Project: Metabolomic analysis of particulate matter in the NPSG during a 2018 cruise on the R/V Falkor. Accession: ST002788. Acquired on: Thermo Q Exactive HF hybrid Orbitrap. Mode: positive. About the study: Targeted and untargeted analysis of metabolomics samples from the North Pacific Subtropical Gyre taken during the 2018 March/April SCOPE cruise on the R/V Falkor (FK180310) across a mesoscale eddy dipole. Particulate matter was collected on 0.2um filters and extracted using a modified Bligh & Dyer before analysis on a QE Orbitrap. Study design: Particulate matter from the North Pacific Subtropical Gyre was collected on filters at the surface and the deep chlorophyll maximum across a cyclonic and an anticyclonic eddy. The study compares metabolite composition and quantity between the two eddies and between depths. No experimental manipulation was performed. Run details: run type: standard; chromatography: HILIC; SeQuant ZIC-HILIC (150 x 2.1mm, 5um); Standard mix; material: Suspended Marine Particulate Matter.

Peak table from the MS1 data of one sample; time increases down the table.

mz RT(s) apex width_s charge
234.185 612 6.5e4 5 -
101.028 612 6.3e4 226 -
256.263 612 5.9e4 33 -
236.095 612 5.4e4 4 -
153.074 612 5.2e4 31 -
364.196 612 4.0e4 11 -
148.043 613 1.3e5 10 -
161.081 613 9.7e4 16 -
158.077 613 8.7e4 14 -
437.997 613 7.5e4 138 -
151.061 613 6.2e4 11 -
414.980 613 5.9e4 14 -
83.050 613 5.6e4 23 -
273.133 613 4.5e4 13 -
72.045 613 4.2e4 11 -
226.021 614 2.3e5 143 -
498.950 614 7.3e4 59 -
279.001 614 4.6e4 79 -
246.134 614 4.4e4 14 -
129.066 615 1.3e5 14 -
276.181 615 7.7e4 73 -
294.155 615 6.8e4 24 -
321.106 615 6.6e4 10 -
247.167 615 6.2e4 25 -
320.170 615 4.6e4 15 -
502.915 615 4.5e4 9 -
201.039 616 1.7e5 139 -
322.186 616 9.8e4 137 -
95.049 616 9.5e4 5 -
306.154 616 5.9e4 29 -
257.102 616 5.4e4 54 -
163.112 616 4.8e4 14 -
240.022 617 2.6e5 144 -
227.018 617 2.2e5 245 -
235.913 617 8.9e4 40 -
290.196 617 5.7e4 155 -
178.123 617 4.9e4 25 -
103.051 617 4.5e4 18 -
220.118 618 2.0e5 19 -
237.148 618 7.4e4 55 -
134.081 618 5.8e4 14 -
183.035 618 5.0e4 15 -
138.103 618 4.0e4 9 -
143.081 619 2.9e5 4 -
155.029 619 9.9e4 54 -
126.035 619 5.9e4 210 -
152.107 619 5.5e4 13 -
172.133 619 4.6e4 10 -
165.064 620 8.7e4 33 -
244.154 620 5.3e4 211 -
195.069 620 2.5e5 11 -
228.069 620 4.6e4 10 -
352.196 620 4.5e4 8 -
207.028 621 5.6e4 11 -
258.134 621 5.3e4 22 -
218.139 622 1.4e5 25 -
688.101 622 1.0e5 14 -
344.554 622 6.7e4 6 -
150.091 622 5.1e4 239 -
218.102 622 5.0e4 17 -
350.181 622 4.0e4 10 -
230.044 623 3.6e5 13 1
189.018 623 1.9e5 13 -
332.075 623 1.3e5 17 -
365.068 623 1.0e5 11 -
288.035 623 8.5e4 14 -
333.570 623 6.5e4 13 -
392.288 623 4.5e4 25 -
130.047 624 1.2e5 14 -
210.123 628 1.1e5 48 -
111.069 628 1.0e5 9 -
104.908 628 4.9e4 10 -
177.091 628 4.0e4 7 -
147.117 628 3.8e4 11 -
110.027 629 3.5e5 11 -
190.956 629 1.2e5 137 -
120.066 629 1.1e5 12 -
173.023 629 7.2e4 10 -
130.967 629 5.0e4 19 -
131.034 629 5.0e4 8 -
228.232 629 4.9e4 7 -
151.035 629 4.6e4 10 -
203.092 629 4.3e4 27 -
280.139 630 6.7e4 21 -
112.084 630 4.2e4 10 -
165.127 632 4.6e4 16 -
124.038 632 2.3e5 250 -
142.054 632 2.3e5 254 -
192.069 632 1.4e5 10 -
350.217 632 8.0e4 46 -
228.123 632 7.3e4 39 -
284.295 632 5.7e4 9 -
91.543 632 5.3e4 12 -
184.108 632 4.9e4 7 -
127.112 632 4.2e4 19 -
164.107 632 4.1e4 9 -
102.128 633 2.0e5 52 -
250.111 633 1.0e5 10 -
188.092 633 8.3e4 21 -
398.968 633 5.0e4 39 -
297.049 633 4.3e4 6 -
83.050 633 4.0e4 12 -
163.033 634 4.9e4 24 -
338.999 634 4.9e4 11 -
184.181 634 4.6e4 15 -
246.134 634 4.5e4 6 -
503.912 634 4.3e4 9 -
228.069 634 4.2e4 9 -
403.194 634 4.1e4 8 -
382.244 634 4.0e4 5 -
265.074 635 5.6e4 8 -
214.107 635 4.7e4 13 -
292.139 635 4.4e4 19 -
304.122 637 1.3e5 12 -
277.999 637 7.6e4 12 -
363.140 637 7.3e4 11 -
143.107 637 4.2e4 6 -
163.112 637 3.8e4 8 -
149.081 638 6.4e4 13 -
143.070 638 5.5e4 67 -
137.056 638 5.2e4 19 -
202.180 638 4.2e4 22 -
199.133 638 3.8e4 6 -
83.039 639 4.2e4 10 -
127.075 640 1.4e5 9 -
101.071 641 2.3e5 21 -
210.072 641 2.1e5 11 -
184.083 641 7.7e4 13 -
129.066 641 6.6e4 15 -
97.029 641 5.4e4 9 -
142.048 641 4.9e4 26 -
246.134 641 4.2e4 5 -
85.065 641 4.2e4 11 -
171.076 642 1.4e5 10 -
128.082 642 4.1e4 4 -
302.160 642 4.0e4 23 -
85.029 642 9.4e4 17 -
148.073 642 7.5e4 13 -
260.062 642 6.0e4 10 -
352.233 642 6.0e4 49 -
420.259 642 4.3e4 6 -
280.176 642 4.1e4 9 -
332.083 643 1.6e5 10 -
167.067 643 1.1e5 132 -
202.107 643 9.3e4 54 -
143.154 643 6.5e4 86 -
346.222 643 5.1e4 15 -
89.042 643 4.6e4 7 -
178.123 643 4.1e4 11 -
147.117 643 4.0e4 11 -
478.053 643 4.0e4 6 -
291.069 644 1.1e5 10 -
364.233 644 8.2e4 84 -
377.146 644 7.3e4 10 -
255.159 644 6.7e4 207 -
145.050 644 6.5e4 12 -
365.093 644 5.7e4 10 -
491.223 644 5.2e4 14 -
294.191 644 5.0e4 94 -
218.102 644 4.9e4 22 -
408.223 644 4.8e4 9 -
314.145 644 4.4e4 6 -
337.153 644 4.3e4 7 -
306.155 644 4.2e4 12 -
164.107 644 4.1e4 11 -
85.077 644 4.0e4 7 -
136.076 644 3.8e4 11 -
168.044 645 1.9e5 216 -
377.133 645 1.4e5 12 -
371.187 645 7.8e4 11 -
223.987 645 6.5e4 131 -
269.087 645 6.0e4 12 -
301.165 645 4.9e4 173 -
253.180 645 4.9e4 12 -
179.143 645 4.8e4 17 -
320.170 645 4.5e4 17 -
360.150 646 1.8e5 12 -
72.045 646 8.5e4 13 -
258.134 646 4.7e4 12 -
130.098 646 4.4e4 46 -
125.045 647 3.1e5 250 -
204.123 647 2.3e5 28 -
127.075 647 1.4e5 7 -
340.035 647 1.1e5 12 -
223.063 647 9.1e4 11 -
269.125 647 7.3e4 57 -
171.061 647 5.8e4 7 -
334.222 647 5.2e4 10 -
151.070 647 4.5e4 8 -
137.060 647 4.5e4 47 -
209.154 647 4.3e4 8 -
127.112 647 4.2e4 6 -
139.988 648 5.4e4 27 -
134.081 648 4.2e4 11 -
153.074 649 4.1e4 10 -
133.061 650 1.6e5 12 -
210.081 650 7.3e4 28 -
122.689 651 4.0e4 18 -
216.123 652 1.5e5 16 -
263.106 652 9.0e4 14 -
277.199 652 4.4e4 17 -
227.275 652 4.2e4 12 -
183.138 652 4.3e4 30 -
95.049 653 8.9e4 16 -
130.933 653 4.5e4 6 -
240.998 654 1.1e5 236 -
185.026 654 8.8e4 137 -
122.968 654 7.6e4 8 -
285.170 654 6.3e4 87 -
105.074 654 5.4e4 9 -
273.133 654 5.2e4 40 -
231.983 655 2.1e5 138 -
397.972 655 5.8e4 127 -
123.112 655 5.8e4 6 -
64.016 655 5.3e4 101 -
346.222 655 5.1e4 6 -
151.035 655 4.4e4 7 -
308.207 655 4.0e4 15 -
246.134 655 4.0e4 19 -
498.950 656 6.1e4 69 -
87.056 656 5.9e4 116 -
320.170 656 5.2e4 13 -
542.940 656 4.5e4 5 -
168.102 656 4.5e4 14 -
328.978 656 4.4e4 39 -
503.912 656 4.3e4 22 -
501.914 657 6.6e4 61 -
169.134 657 5.3e4 111 -
241.004 657 5.3e4 69 -
454.961 657 4.6e4 16 -
329.964 657 4.3e4 8 -
239.985 658 9.0e4 32 -
122.547 658 7.9e4 168 -
232.984 658 6.8e4 107 -
248.095 658 5.6e4 6 -
398.968 658 4.8e4 42 -
207.073 658 4.5e4 24 -
103.051 658 4.5e4 16 -
411.989 658 3.9e4 18 -
269.035 659 1.7e5 125 -
183.036 659 4.3e4 21 -
139.123 660 3.5e5 6 -
111.092 660 3.0e5 4 -
121.065 660 2.7e5 4 -
367.094 660 2.4e5 4 -
87.092 660 2.4e5 224 -
131.118 660 2.2e5 98 -
186.076 660 2.1e5 4 -
204.087 660 2.0e5 8 -
113.108 660 2.0e5 9 -
109.076 660 1.9e5 4 -
119.086 660 1.9e5 4 -
201.123 660 1.8e5 57 -
167.154 660 1.8e5 8 -
228.069 660 1.6e5 6 -
232.118 660 1.6e5 4 -
154.086 660 1.6e5 5 -
210.160 660 1.4e5 6 -
122.072 660 1.3e5 53 -
95.050 660 1.3e5 51 -
140.082 660 1.3e5 6 -
112.087 660 1.2e5 4 -
336.326 660 1.2e5 5 -
149.096 660 1.1e5 90 -
274.274 660 1.1e5 8 -
96.081 660 9.7e4 9 -
225.207 660 9.6e4 49 -
266.223 660 9.1e4 12 -
153.074 660 8.4e4 6 -
212.074 660 8.4e4 17 -
269.138 660 8.3e4 15 -
161.096 660 8.3e4 14 -
116.118 660 8.1e4 49 -
223.133 660 8.1e4 169 -
285.030 660 7.8e4 127 -
283.154 660 7.8e4 47 -
247.167 660 7.8e4 59 -
152.082 660 7.8e4 65 -
156.991 660 7.8e4 8 -
129.066 660 7.7e4 11 -
267.159 660 7.6e4 164 -
177.127 660 7.6e4 124 -
166.098 660 7.5e4 108 -
179.997 660 7.4e4 34 -
133.101 660 7.3e4 58 -
226.180 660 6.7e4 53 -
96.045 660 6.6e4 357 -
202.180 660 6.5e4 48 -
195.974 660 6.5e4 93 -
163.112 660 6.3e4 11 -
151.148 660 6.1e4 94 -
209.154 660 5.9e4 5 -
85.065 660 5.8e4 6 -
139.988 660 5.7e4 27 -
172.116 660 5.6e4 5 -
117.102 660 5.1e4 15 -
178.123 660 5.1e4 7 -
210.113 660 5.1e4 8 -
284.295 660 5.0e4 15 -
302.196 660 4.9e4 6 -
225.148 660 4.9e4 6 -
184.181 660 4.8e4 25 -
127.075 661 1.3e5 21 -
182.024 661 8.8e4 95 -
414.980 661 6.9e4 92 -
212.212 661 6.1e4 103 -
118.062 662 2.4e5 10 -
83.018 662 9.6e4 245 -
308.990 662 6.9e4 98 -
334.222 662 5.0e4 22 -
130.967 662 4.4e4 9 -
193.002 662 4.0e4 5 -
218.103 663 4.0e4 9 -
179.143 663 4.3e4 28 -
76.040 664 1.3e5 10 -
98.978 664 5.0e4 222 -
230.102 665 2.0e5 17 -
180.062 665 7.1e4 14 -
210.097 665 4.7e4 11 -
88.040 666 2.2e5 12 -
106.050 666 1.9e5 12 -
99.532 666 4.8e4 6 -
151.035 666 4.0e4 23 -
346.222 667 4.5e4 28 -
502.915 668 4.2e4 13 -
266.123 669 7.7e4 18 -
115.123 669 6.8e4 98 -
686.086 669 5.8e4 10 -
416.051 669 5.1e4 10 -
137.984 669 4.1e4 6 -
302.160 669 3.9e4 8 -
290.110 670 1.2e5 9 -
210.087 670 9.5e4 14 -
223.104 670 5.0e4 9 -
149.133 670 4.4e4 13 -
172.133 670 4.1e4 8 -
114.956 671 1.6e5 243 -
182.045 671 1.3e5 97 -
156.077 671 9.9e4 14 -
116.988 671 7.9e4 61 -
176.026 671 6.7e4 73 -
181.108 671 5.7e4 10 -
302.196 671 5.1e4 12 -
228.111 671 4.5e4 7 -
411.066 672 8.7e4 16 -
134.999 672 4.8e4 24 -
564.037 672 4.0e4 5 -
228.069 673 4.8e4 11 -
332.207 673 4.8e4 41 -
177.091 673 4.0e4 15 -
163.133 673 4.0e4 12 -
119.036 673 3.8e4 10 -
93.041 674 4.8e4 25 -
120.033 674 4.1e4 18 -
117.102 675 4.1e4 18 -
454.961 675 3.9e4 11 -
203.033 676 1.3e5 10 -
207.073 676 4.3e4 14 -
183.036 676 4.0e4 22 -
244.060 677 1.1e5 11 -
190.071 678 7.4e4 11 -
225.043 678 6.9e4 11 -
142.033 678 5.5e4 5 -
112.086 678 5.1e4 5 -
135.102 678 4.4e4 12 -
306.155 678 4.1e4 11 -
83.050 678 4.1e4 10 -
218.003 678 4.1e4 10 -
113.096 678 3.8e4 15 -
218.102 678 3.8e4 14 -
258.134 679 5.4e4 61 -
183.032 679 4.7e4 27 -
164.107 679 4.2e4 25 -
216.063 680 9.9e4 12 -
246.156 680 7.7e4 22 -
180.102 680 4.1e4 14 -
154.017 681 3.1e5 12 -
209.154 681 4.2e4 6 -
97.040 681 3.8e4 5 -
175.071 682 2.5e5 10 -
217.013 682 1.4e5 12 -
233.980 683 6.1e4 134 -
168.102 683 4.7e4 28 -
245.139 683 4.1e4 22 -
136.076 683 3.9e4 8 -
176.103 683 2.4e5 13 -
159.076 684 1.8e5 11 -
127.075 684 1.3e5 16 -
229.067 684 1.0e5 11 -
202.108 684 5.3e4 39 -
284.295 684 4.9e4 7 -
199.133 684 4.5e4 40 -
143.070 684 4.5e4 17 -
320.170 684 4.3e4 36 -
408.223 684 4.0e4 7 -
183.138 684 3.8e4 7 -
76.076 685 1.6e5 32 -
122.969 685 5.5e4 5 -
95.546 685 5.4e4 170 -
336.053 685 4.4e4 7 -
